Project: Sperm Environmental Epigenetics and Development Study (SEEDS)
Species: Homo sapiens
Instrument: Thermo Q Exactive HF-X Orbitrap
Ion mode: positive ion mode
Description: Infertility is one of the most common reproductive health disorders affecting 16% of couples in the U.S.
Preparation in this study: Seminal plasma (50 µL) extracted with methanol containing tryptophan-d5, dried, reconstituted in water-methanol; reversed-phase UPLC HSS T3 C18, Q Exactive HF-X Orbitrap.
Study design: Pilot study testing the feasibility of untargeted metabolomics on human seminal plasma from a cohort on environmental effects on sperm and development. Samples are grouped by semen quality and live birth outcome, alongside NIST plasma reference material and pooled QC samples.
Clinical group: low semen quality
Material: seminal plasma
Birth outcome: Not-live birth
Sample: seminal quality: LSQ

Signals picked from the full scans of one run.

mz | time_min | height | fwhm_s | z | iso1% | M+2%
556.0440 | 4.77 | 6.6e6 | 6 | - | - | -
558.2651 | 4.77 | 4.6e6 | 5 | - | - | -
555.7927 | 4.77 | 4.0e6 | 4 | 2 | 107 | -
550.2613 | 4.79 | 8.5e6 | 5 | - | - | -
550.0107 | 4.79 | 6.8e6 | 5 | - | - | -
239.6856 | 4.79 | 5.5e6 | 4 | - | - | -
188.0707 | 4.79 | 3.2e6 | 5 | - | - | -
149.0123 | 4.84 | 2.1e7 | 8 | - | - | -
536.2594 | 4.84 | 2.2e6 | 10 | - | - | -
493.2424 | 4.86 | 1.1e7 | 5 | - | - | -
623.1833 | 4.86 | 1.1e7 | 4 | - | - | -
511.1484 | 4.86 | 2.6e6 | 4 | - | - | -
396.3948 | 4.88 | 2.2e7 | 5 | - | - | -
365.1807 | 4.88 | 1.3e7 | 4 | - | - | -
612.5575 | 4.88 | 1.1e7 | 4 | - | - | -
186.1238 | 4.88 | 7.3e6 | 5 | - | - | -
288.1804 | 4.90 | 4.9e6 | 7 | - | - | -
498.2342 | 4.90 | 3.4e6 | 10 | 3 | 69 | -
116.9860 | 4.93 | 2.9e7 | 10 | - | - | -
132.9583 | 4.93 | 1.3e7 | 34 | - | - | -
510.0065 | 4.93 | 1.9e6 | 7 | - | - | -
517.4971 | 4.95 | 2.2e7 | 6 | - | - | -
517.2466 | 4.95 | 2.0e7 | 6 | 2 | 57 | -
642.5319 | 4.95 | 1.7e7 | 4 | - | - | -
642.7323 | 4.95 | 1.5e7 | 6 | - | - | -
642.3314 | 4.95 | 9.5e6 | 6 | - | - | -
642.9330 | 4.95 | 8.5e6 | 4 | - | - | -
535.7785 | 4.95 | 6.5e6 | 4 | - | - | -
85.0284 | 4.95 | 5.5e6 | 6 | - | - | -
517.9983 | 4.95 | 5.4e6 | 7 | - | - | -
802.9135 | 4.95 | 5.1e6 | 4 | 2 | 66 | -
689.3272 | 4.95 | 4.7e6 | 7 | 3 | 94 | -
187.0966 | 4.95 | 4.7e6 | 6 | - | - | -
803.1639 | 4.95 | 4.5e6 | 6 | - | - | -
535.4441 | 4.95 | 3.7e6 | 4 | - | - | -
149.0123 | 4.98 | 2.4e7 | 11 | - | - | -
104.1070 | 4.98 | 1.5e7 | 204 | - | - | -
302.2073 | 4.98 | 1.5e7 | 4 | - | - | -
535.6112 | 4.98 | 6.7e6 | 6 | - | - | -
620.9421 | 4.98 | 5.7e6 | 10 | 3 | 94 | -
136.0758 | 4.98 | 5.1e6 | 6 | - | - | -
643.1334 | 4.98 | 4.5e6 | 6 | - | - | -
510.2566 | 4.98 | 3.8e6 | 6 | - | - | -
182.0811 | 4.98 | 3.0e6 | 6 | - | - | -
312.1440 | 4.98 | 1.9e6 | 6 | - | - | -
596.5614 | 5.00 | 1.8e7 | 4 | - | - | -
157.0837 | 5.00 | 1.4e7 | 6 | - | - | -
430.7303 | 5.00 | 1.3e7 | 6 | - | - | -
517.0000 | 5.00 | 5.7e6 | 6 | - | - | -
351.1444 | 5.00 | 4.1e6 | 6 | - | - | -
690.6676 | 5.03 | 3.6e6 | 8 | - | - | -
137.0577 | 5.03 | 3.4e6 | 8 | - | - | -
115.0754 | 5.03 | 2.4e6 | 7 | - | - | -
691.0022 | 5.03 | 2.0e6 | 4 | - | - | -
396.1975 | 5.05 | 2.0e7 | 4 | - | - | -
523.2501 | 5.05 | 1.5e7 | 5 | 3 | 63 | -
396.5311 | 5.05 | 3.9e6 | 8 | - | - | -
637.9810 | 5.05 | 2.1e6 | 5 | - | - | -
535.2680 | 5.05 | 1.9e6 | 8 | - | - | -
181.0721 | 5.07 | 2.2e7 | 5 | - | - | -
628.6626 | 5.07 | 1.9e7 | 5 | 3 | 128 | -
472.5007 | 5.07 | 1.5e7 | 5 | - | - | -
765.5764 | 5.07 | 1.7e6 | 7 | - | - | -
535.5192 | 5.07 | 1.7e6 | 10 | - | - | -
495.4903 | 5.07 | 1.5e6 | 7 | - | - | -
116.9859 | 5.11 | 3.1e7 | 20 | - | - | -
351.1826 | 5.11 | 6.0e6 | 5 | 2 | 34 | -
244.0791 | 5.11 | 4.0e6 | 20 | - | - | -
120.0809 | 5.14 | 6.2e6 | 6 | - | - | -
438.2281 | 5.14 | 4.0e6 | 6 | - | - | -
114.0914 | 5.14 | 3.7e6 | 8 | - | - | -
140.0683 | 5.14 | 3.0e6 | 7 | - | - | -
688.5840 | 5.14 | 1.7e6 | 4 | - | - | -
642.5283 | 5.16 | 2.8e7 | 7 | 1 | 17 | -
535.7752 | 5.16 | 2.3e7 | 7 | 3 | 58 | -
643.1297 | 5.16 | 2.2e7 | 7 | - | - | -
803.4101 | 5.16 | 1.5e7 | 7 | - | - | -
803.1593 | 5.16 | 1.5e7 | 7 | 2 | 54 | -
535.6081 | 5.16 | 1.5e7 | 7 | 3 | 144 | -
643.3302 | 5.16 | 1.2e7 | 7 | - | - | -
802.9088 | 5.16 | 8.7e6 | 7 | 1 | 45 | -
366.1641 | 5.16 | 7.8e6 | 9 | - | - | -
246.1699 | 5.19 | 3.5e7 | 5 | 1 | 12 | -
491.7695 | 5.19 | 2.2e7 | 7 | 2 | 50 | -
718.5160 | 5.19 | 4.6e6 | 7 | 3 | 111 | -
261.1308 | 5.19 | 4.5e6 | 6 | - | - | -
718.6829 | 5.19 | 4.0e6 | 6 | - | - | -
862.2183 | 5.19 | 3.8e6 | 5 | - | - | -
862.4187 | 5.19 | 2.7e6 | 6 | - | - | -
459.2364 | 5.19 | 2.6e6 | 6 | - | - | -
616.3011 | 5.19 | 2.5e6 | 10 | - | - | -
616.0144 | 5.19 | 2.4e6 | 6 | - | - | -
302.1960 | 5.21 | 2.1e7 | 6 | - | - | -
662.8066 | 5.21 | 3.5e6 | 9 | 2 | 72 | -
130.1592 | 5.21 | 2.9e6 | 6 | - | - | -
616.1578 | 5.21 | 2.8e6 | 6 | - | - | -
551.0685 | 5.21 | 1.8e6 | 7 | - | - | -
523.7511 | 5.24 | 7.1e6 | 7 | - | - | -
199.0941 | 5.24 | 1.7e6 | 9 | - | - | -
443.1375 | 5.26 | 8.0e6 | 4 | - | - | -
693.5859 | 5.26 | 7.0e6 | 4 | - | - | -
437.9785 | 5.28 | 1.9e6 | 7 | - | - | -
444.1377 | 5.31 | 1.5e7 | 5 | - | - | -
136.0755 | 5.31 | 6.9e6 | 7 | - | - | -
182.0813 | 5.31 | 6.3e6 | 6 | - | - | -
123.0441 | 5.31 | 3.7e6 | 7 | - | - | -
91.0543 | 5.31 | 1.7e6 | 9 | - | - | -
512.2722 | 5.33 | 1.5e6 | 9 | - | - | -
116.9860 | 5.36 | 2.8e7 | 17 | - | - | -
149.0123 | 5.36 | 2.7e7 | 33 | - | - | -
139.0730 | 5.36 | 1.0e7 | 8 | 1 | 6 | -
482.8560 | 5.36 | 7.2e6 | 6 | - | - | -
482.6554 | 5.36 | 6.6e6 | 6 | - | - | -
483.0565 | 5.36 | 4.5e6 | 5 | - | - | -
140.0683 | 5.36 | 2.9e6 | 8 | - | - | -
483.2572 | 5.36 | 2.1e6 | 5 | - | - | -
302.1961 | 5.39 | 3.0e7 | 5 | - | - | -
529.4741 | 5.41 | 1.1e7 | 6 | - | - | -
661.5911 | 5.41 | 9.1e6 | 6 | - | - | -
529.6749 | 5.41 | 8.8e6 | 6 | - | - | -
529.2736 | 5.41 | 7.0e6 | 6 | - | - | -
661.3404 | 5.41 | 6.1e6 | 6 | 2 | 93 | -
662.0929 | 5.41 | 3.5e6 | 6 | - | - | -
511.2671 | 5.44 | 5.1e6 | 6 | 3 | 68 | -
383.9526 | 5.44 | 2.7e6 | 8 | - | - | -
493.4592 | 5.44 | 1.9e6 | 10 | - | - | -
648.3348 | 5.46 | 1.9e7 | 6 | - | - | -
648.5353 | 5.46 | 1.9e7 | 6 | - | - | -
590.0264 | 5.46 | 1.1e7 | 8 | - | - | -
648.1343 | 5.46 | 1.1e7 | 10 | - | - | -
540.4468 | 5.46 | 1.1e7 | 5 | - | - | -
540.6142 | 5.46 | 1.1e7 | 6 | - | - | -
648.7359 | 5.46 | 1.0e7 | 9 | - | - | -
540.2798 | 5.46 | 6.2e6 | 6 | 2 | 74 | -
648.9369 | 5.46 | 4.9e6 | 5 | - | - | -
810.1670 | 5.46 | 4.8e6 | 5 | 2 | 69 | -
809.9166 | 5.46 | 4.4e6 | 6 | 2 | 77 | -
463.3840 | 5.46 | 2.0e6 | 5 | - | - | -
330.1532 | 5.49 | 2.6e7 | 6 | 2 | 27 | -
467.2555 | 5.49 | 2.6e7 | 4 | - | - | -
778.4224 | 5.49 | 2.5e7 | 4 | - | - | -
659.2999 | 5.49 | 1.5e7 | 7 | 1 | 27 | -
341.1442 | 5.49 | 9.1e6 | 6 | 2 | 32 | -
349.1267 | 5.49 | 9.0e6 | 7 | - | - | -
288.2028 | 5.49 | 6.6e6 | 5 | - | - | -
357.1128 | 5.49 | 3.7e6 | 9 | - | - | -
379.7028 | 5.49 | 3.5e6 | 8 | - | - | -
624.5819 | 5.49 | 2.6e6 | 4 | - | - | -
681.2820 | 5.49 | 2.5e6 | 9 | - | - | -
505.9353 | 5.49 | 2.4e6 | 8 | - | - | -
333.6063 | 5.49 | 1.7e6 | 9 | - | - | -
555.7577 | 5.51 | 2.9e6 | 14 | - | - | -
616.5717 | 5.51 | 1.7e6 | 9 | - | - | -
295.1653 | 5.53 | 2.2e6 | 7 | - | - | -
506.9087 | 5.53 | 2.0e6 | 8 | - | - | -
417.8240 | 5.55 | 1.7e7 | 5 | - | - | -
190.0499 | 5.55 | 6.9e6 | 5 | - | - | -
406.2190 | 5.55 | 4.1e6 | 4 | - | - | -
511.9387 | 5.55 | 3.3e6 | 5 | - | - | -
524.2563 | 5.55 | 3.2e6 | 8 | - | - | -
438.2132 | 5.55 | 2.3e6 | 4 | - | - | -
474.9846 | 5.55 | 1.7e6 | 10 | - | - | -
598.7019 | 5.58 | 2.4e7 | 4 | - | - | -
747.8751 | 5.58 | 2.4e7 | 4 | 2 | 132 | -
598.9025 | 5.58 | 2.0e7 | 6 | - | - | -
258.1699 | 5.58 | 1.7e7 | 6 | - | - | -
748.6269 | 5.58 | 1.7e7 | 4 | - | - | -
541.2397 | 5.58 | 1.4e7 | 4 | - | - | -
540.9889 | 5.58 | 1.2e7 | 4 | 2 | 67 | -
720.9831 | 5.58 | 7.5e6 | 4 | 3 | 83 | -
624.8307 | 5.58 | 2.1e6 | 8 | - | - | -
515.5794 | 5.58 | 1.8e6 | 9 | - | - | -
302.1960 | 5.60 | 4.1e6 | 11 | - | - | -
555.2564 | 5.60 | 3.4e6 | 14 | - | - | -
662.3221 | 5.60 | 3.3e6 | 6 | - | - | -
621.3239 | 5.62 | 2.4e7 | 6 | - | - | -
621.0734 | 5.62 | 1.9e7 | 7 | 2 | 82 | -
497.2604 | 5.62 | 1.5e7 | 6 | - | - | -
497.0599 | 5.62 | 1.2e7 | 6 | - | - | -
497.4611 | 5.62 | 1.0e7 | 6 | - | - | -
621.8252 | 5.62 | 9.0e6 | 6 | - | - | -
532.2726 | 5.62 | 6.5e6 | 10 | - | - | -
497.6615 | 5.62 | 5.3e6 | 6 | - | - | -
827.7626 | 5.62 | 4.0e6 | 4 | 3 | 109 | -
403.2300 | 5.62 | 2.1e6 | 8 | - | - | -
116.9859 | 5.65 | 3.2e7 | 11 | - | - | -
149.0122 | 5.65 | 3.0e7 | 7 | - | - | -
139.0730 | 5.65 | 1.1e7 | 9 | - | - | -
434.5364 | 5.65 | 3.1e6 | 7 | - | - | -
450.5613 | 5.65 | 1.8e6 | 7 | - | - | -
566.7519 | 5.67 | 1.3e7 | 7 | - | - | -
567.0022 | 5.67 | 5.7e6 | 7 | - | - | -
523.7534 | 5.67 | 3.2e6 | 5 | - | - | -
346.2222 | 5.67 | 2.5e6 | 8 | - | - | -
522.2742 | 5.70 | 2.1e7 | 5 | - | - | -
130.0500 | 5.70 | 7.6e6 | 5 | - | - | -
417.8198 | 5.70 | 5.6e6 | 4 | - | - | -
695.6957 | 5.70 | 4.2e6 | 4 | - | - | -
430.5666 | 5.70 | 3.8e6 | 8 | - | - | -
523.5039 | 5.70 | 2.7e6 | 5 | - | - | -
169.0971 | 5.70 | 1.7e6 | 8 | - | - | -
522.0234 | 5.72 | 1.7e7 | 5 | 2 | 66 | -
186.1237 | 5.72 | 1.6e7 | 5 | - | - | -
639.6415 | 5.72 | 1.0e7 | 5 | 3 | 111 | -
418.0204 | 5.72 | 5.5e6 | 5 | - | - | -
214.1185 | 5.72 | 4.5e6 | 8 | - | - | -
141.1022 | 5.72 | 3.4e6 | 4 | - | - | -
313.1867 | 5.72 | 3.1e6 | 7 | - | - | -
418.2210 | 5.72 | 2.5e6 | 5 | - | - | -
610.0764 | 5.72 | 2.4e6 | 5 | - | - | -
517.4845 | 5.74 | 2.7e7 | 4 | - | - | -
517.6850 | 5.74 | 2.0e7 | 4 | - | - | -
646.6039 | 5.74 | 1.9e7 | 4 | 2 | 41 | -
517.2839 | 5.74 | 1.8e7 | 4 | 1 | 5 | -
646.3532 | 5.74 | 1.5e7 | 4 | 2 | 79 | -
308.6885 | 5.74 | 1.4e7 | 5 | - | - | -
517.8856 | 5.74 | 9.9e6 | 4 | - | - | -
518.0861 | 5.74 | 6.0e6 | 4 | - | - | -
511.9387 | 5.74 | 4.9e6 | 7 | - | - | -
535.2808 | 5.74 | 4.4e6 | 5 | - | - | -
668.3477 | 5.74 | 4.0e6 | 5 | 2 | 96 | -
668.5985 | 5.74 | 3.9e6 | 5 | - | - | -
584.3145 | 5.76 | 7.1e6 | 10 | - | - | -
513.2526 | 5.76 | 5.7e6 | 5 | - | - | -
584.0637 | 5.76 | 4.4e6 | 6 | 2 | 81 | -
423.2221 | 5.79 | 4.2e6 | 11 | - | - | -
431.2372 | 5.79 | 2.7e6 | 7 | - | - | -
710.0506 | 5.81 | 2.3e7 | 4 | 3 | 110 | -
120.0808 | 5.81 | 1.5e7 | 8 | - | - | -
648.7306 | 5.81 | 8.3e6 | 5 | - | - | -
648.9312 | 5.81 | 6.8e6 | 5 | - | - | -
752.0416 | 5.81 | 1.7e6 | 13 | - | - | -
149.0123 | 5.84 | 3.3e7 | 26 | - | - | -
125.0390 | 5.84 | 4.2e6 | 367 | - | - | -
140.0683 | 5.84 | 3.2e6 | 10 | - | - | -
164.9845 | 5.86 | 3.4e7 | 52 | - | - | -
139.0730 | 5.86 | 1.3e7 | 23 | - | - | -
512.9116 | 5.86 | 8.9e6 | 6 | 3 | 95 | -
384.9348 | 5.86 | 6.1e6 | 5 | 2 | 28 | -
385.1856 | 5.86 | 3.9e6 | 5 | - | - | -
116.9860 | 5.89 | 3.2e7 | 13 | - | - | -
670.5826 | 5.89 | 5.4e6 | 6 | - | - | -
443.8822 | 5.89 | 3.3e6 | 6 | 3 | 77 | -
542.2752 | 5.89 | 2.8e6 | 9 | - | - | -
481.7522 | 5.91 | 2.0e7 | 4 | - | - | -
430.4788 | 5.91 | 1.2e7 | 4 | - | - | -
91.0390 | 5.91 | 6.6e6 | 236 | - | - | -
799.2342 | 5.91 | 2.8e6 | 6 | 1 | 43 | -
286.1760 | 5.91 | 1.7e6 | 10 | - | - | -
285.1208 | 5.94 | 2.7e7 | 7 | - | - | -
510.5157 | 5.94 | 2.6e7 | 6 | - | - | -
116.0707 | 5.94 | 1.5e7 | 12 | - | - | -
432.2089 | 5.94 | 9.1e6 | 6 | - | - | -
623.3017 | 5.94 | 3.3e6 | 9 | - | - | -
601.2919 | 5.94 | 1.7e6 | 7 | - | - | -
489.2791 | 5.96 | 1.1e7 | 6 | - | - | -
268.6701 | 5.96 | 9.0e6 | 4 | 2 | 32 | -
259.6650 | 5.96 | 8.3e6 | 4 | - | - | -
120.0809 | 5.98 | 3.3e7 | 10 | - | - | -
452.2107 | 5.98 | 3.1e7 | 4 | - | - | -
628.3320 | 5.98 | 9.0e6 | 6 | 2 | 46 | -
628.0816 | 5.98 | 7.7e6 | 6 | 2 | 83 | -
283.6754 | 5.98 | 7.2e6 | 4 | - | - | -
502.8668 | 5.98 | 6.7e6 | 7 | - | - | -
502.6666 | 5.98 | 4.9e6 | 7 | - | - | -
487.7434 | 5.98 | 4.7e6 | 6 | - | - | -
503.0674 | 5.98 | 3.6e6 | 7 | - | - | -
533.2869 | 5.98 | 3.3e6 | 4 | - | - | -
263.1305 | 5.98 | 2.9e6 | 21 | - | - | -
503.2679 | 5.98 | 1.8e6 | 7 | - | - | -
837.4401 | 5.98 | 1.7e6 | 7 | - | - | -
476.2500 | 5.98 | 1.6e6 | 4 | - | - | -
298.1886 | 6.01 | 3.2e7 | 4 | - | - | -
288.1573 | 6.01 | 1.1e7 | 4 | - | - | -
304.1887 | 6.01 | 4.9e6 | 11 | 2 | 32 | -
499.2626 | 6.01 | 2.0e6 | 6 | - | - | -
712.3328 | 6.05 | 3.5e7 | 6 | 3 | 106 | -
535.2531 | 6.05 | 1.8e7 | 4 | - | - | -
536.3334 | 6.05 | 1.1e7 | 4 | 1 | 30 | -
285.1209 | 6.08 | 2.7e7 | 8 | 1 | 16 | -
116.0707 | 6.08 | 1.8e7 | 22 | 1 | 6 | -
346.2048 | 6.08 | 3.8e6 | 8 | - | - | -
103.0543 | 6.08 | 2.7e6 | 30 | - | - | -
264.1364 | 6.08 | 2.7e6 | 27 | - | - | -
566.2746 | 6.08 | 1.6e6 | 8 | - | - | -
435.5593 | 6.08 | 1.6e6 | 10 | - | - | -
136.0758 | 6.10 | 3.1e6 | 6 | - | - | -
264.1464 | 6.15 | 2.3e7 | 6 | 2 | 33 | -
539.7974 | 6.15 | 1.6e7 | 6 | - | - | -
587.0903 | 6.15 | 1.1e7 | 4 | - | - | -
557.8786 | 6.15 | 1.1e7 | 4 | - | - | -
587.2908 | 6.15 | 1.0e7 | 4 | - | - | -
545.2975 | 6.15 | 4.6e6 | 6 | - | - | -
348.2379 | 6.15 | 4.6e6 | 4 | - | - | -
255.1415 | 6.15 | 3.8e6 | 6 | - | - | -
303.1948 | 6.15 | 2.6e6 | 6 | - | - | -
635.5222 | 6.15 | 2.2e6 | 4 | - | - | -
81.0699 | 6.15 | 2.1e6 | 11 | - | - | -
924.1299 | 6.17 | 3.0e7 | 6 | - | - | -
540.0482 | 6.17 | 1.4e7 | 4 | - | - | -
697.0966 | 6.17 | 7.4e6 | 4 | - | - | -
719.7286 | 6.17 | 4.2e6 | 6 | - | - | -
698.3419 | 6.17 | 2.7e6 | 7 | - | - | -
263.1455 | 6.17 | 2.1e6 | 30 | - | - | -
288.6673 | 6.17 | 1.7e6 | 7 | - | - | -
458.2244 | 6.19 | 1.3e7 | 4 | - | - | -
479.3115 | 6.19 | 1.1e7 | 4 | - | - | -
512.9941 | 6.22 | 4.9e6 | 7 | - | - | -
683.6565 | 6.22 | 4.5e6 | 7 | - | - | -
512.7436 | 6.22 | 4.2e6 | 7 | - | - | -
297.6727 | 6.22 | 3.2e6 | 6 | 2 | 34 | -
502.2145 | 6.24 | 2.4e7 | 4 | - | - | -
416.2252 | 6.24 | 1.7e7 | 4 | - | - | -
618.0673 | 6.24 | 1.6e7 | 4 | - | - | -
618.3181 | 6.24 | 1.1e7 | 4 | - | - | -
486.2765 | 6.24 | 6.5e6 | 8 | - | - | -
732.7712 | 6.24 | 5.8e6 | 6 | - | - | -
494.4544 | 6.24 | 5.0e6 | 4 | - | - | -
149.0122 | 6.27 | 3.3e7 | 7 | - | - | -
689.5894 | 6.27 | 2.7e7 | 4 | 2 | 115 | -
552.0736 | 6.27 | 2.0e7 | 4 | - | - | -
690.3413 | 6.27 | 1.8e7 | 4 | - | - | -
552.2742 | 6.27 | 1.7e7 | 4 | - | - | -
593.3549 | 6.27 | 1.2e7 | 5 | - | - | -
554.2973 | 6.27 | 1.2e7 | 4 | - | - | -
167.0679 | 6.27 | 4.8e6 | 4 | - | - | -
496.5305 | 6.27 | 3.9e6 | 5 | - | - | -
331.6971 | 6.27 | 2.9e6 | 4 | - | - | -
288.1755 | 6.27 | 2.7e6 | 7 | - | - | -
283.6755 | 6.29 | 1.6e7 | 5 | - | - | -
601.6243 | 6.29 | 4.6e6 | 5 | 3 | 92 | -
692.7477 | 6.29 | 2.0e6 | 7 | - | - | -
661.5931 | 6.31 | 2.8e7 | 7 | 2 | 99 | -
457.2138 | 6.31 | 6.6e6 | 4 | - | - | -
193.0836 | 6.31 | 2.8e6 | 20 | - | - | -
261.2249 | 6.31 | 2.5e6 | 7 | 2 | 31 | -
149.0123 | 6.33 | 3.4e7 | 9 | - | - | -
304.6806 | 6.33 | 6.5e6 | 4 | - | - | -
770.8893 | 6.33 | 5.6e6 | 4 | - | - | -
317.6941 | 6.33 | 4.1e6 | 8 | - | - | -
770.7221 | 6.33 | 4.0e6 | 6 | 3 | 98 | -
771.2234 | 6.33 | 3.7e6 | 4 | - | - | -
289.6753 | 6.33 | 3.0e6 | 8 | - | - | -
924.8666 | 6.33 | 3.0e6 | 4 | - | - | -
925.0670 | 6.33 | 2.7e6 | 4 | - | - | -
500.5298 | 6.33 | 1.7e6 | 5 | - | - | -
268.6700 | 6.33 | 1.6e6 | 6 | - | - | -
481.3272 | 6.36 | 2.3e7 | 4 | - | - | -
724.3598 | 6.38 | 3.0e6 | 8 | - | - | -
577.6231 | 6.38 | 2.6e6 | 7 | - | - | -
481.7738 | 6.41 | 1.4e7 | 6 | - | - | -
481.5230 | 6.41 | 1.3e7 | 6 | - | - | -
348.2380 | 6.41 | 6.9e6 | 6 | - | - | -
501.2873 | 6.41 | 2.9e6 | 7 | - | - | -
245.1860 | 6.43 | 1.3e7 | 4 | - | - | -
511.4904 | 6.43 | 2.1e6 | 7 | - | - | -
632.5536 | 6.43 | 2.0e6 | 7 | - | - | -
116.9860 | 6.45 | 3.4e7 | 36 | - | - | -
118.1227 | 6.45 | 1.7e7 | 154 | - | - | -
132.9583 | 6.45 | 1.2e7 | 188 | - | - | -
291.6910 | 6.45 | 7.3e6 | 4 | - | - | -
342.1715 | 6.45 | 7.1e6 | 4 | - | - | -
486.2766 | 6.45 | 5.5e6 | 6 | - | - | -
486.0258 | 6.45 | 4.0e6 | 6 | 2 | 67 | -
171.0993 | 6.45 | 3.8e6 | 9 | - | - | -
140.0683 | 6.45 | 3.6e6 | 28 | - | - | -
632.3024 | 6.45 | 1.8e6 | 14 | - | - | -
482.2778 | 6.48 | 1.9e7 | 4 | - | - | -
482.0270 | 6.48 | 1.8e7 | 4 | 2 | 58 | -
282.1574 | 6.48 | 7.6e6 | 9 | - | - | -
273.1521 | 6.48 | 6.6e6 | 9 | - | - | -
642.3672 | 6.48 | 3.1e6 | 4 | - | - | -
563.3082 | 6.48 | 2.7e6 | 6 | - | - | -
636.3028 | 6.50 | 8.5e6 | 6 | 2 | 52 | -
928.7777 | 6.50 | 7.5e6 | 5 | - | - | -
928.6103 | 6.50 | 4.9e6 | 5 | - | - | -
607.5328 | 6.53 | 9.0e6 | 6 | 2 | 40 | -
607.2820 | 6.53 | 7.9e6 | 6 | 2 | 98 | -
809.3740 | 6.53 | 2.9e6 | 6 | 3 | 164 | -
621.1183 | 6.56 | 2.6e7 | 5 | - | - | -
621.7197 | 6.56 | 2.6e7 | 5 | - | - | -
621.9202 | 6.56 | 1.1e7 | 5 | - | - | -
600.8040 | 6.58 | 4.6e6 | 10 | - | - | -
600.5526 | 6.58 | 3.2e6 | 8 | - | - | -
302.1961 | 6.58 | 2.8e6 | 6 | - | - | -
601.3051 | 6.58 | 1.7e6 | 10 | - | - | -
165.0887 | 6.61 | 1.9e6 | 11 | - | - | -
243.1340 | 6.64 | 1.0e7 | 6 | - | - | -
655.9789 | 6.66 | 3.2e7 | 6 | 3 | 108 | -
636.6539 | 6.66 | 2.3e7 | 6 | 3 | 97 | -
489.2501 | 6.66 | 1.3e7 | 6 | - | - | -
489.5009 | 6.66 | 1.3e7 | 6 | - | - | -
651.9980 | 6.66 | 5.4e6 | 6 | 3 | 112 | -
255.1702 | 6.66 | 3.3e6 | 6 | - | - | -
479.3119 | 6.66 | 2.8e6 | 8 | - | - | -
511.3382 | 6.66 | 2.8e6 | 8 | - | - | -
167.0680 | 6.66 | 1.6e6 | 8 | - | - | -
683.6018 | 6.69 | 3.4e7 | 6 | - | - | -
683.3511 | 6.69 | 2.4e7 | 6 | 2 | 114 | -
85.0285 | 6.69 | 2.7e6 | 6 | - | - | -
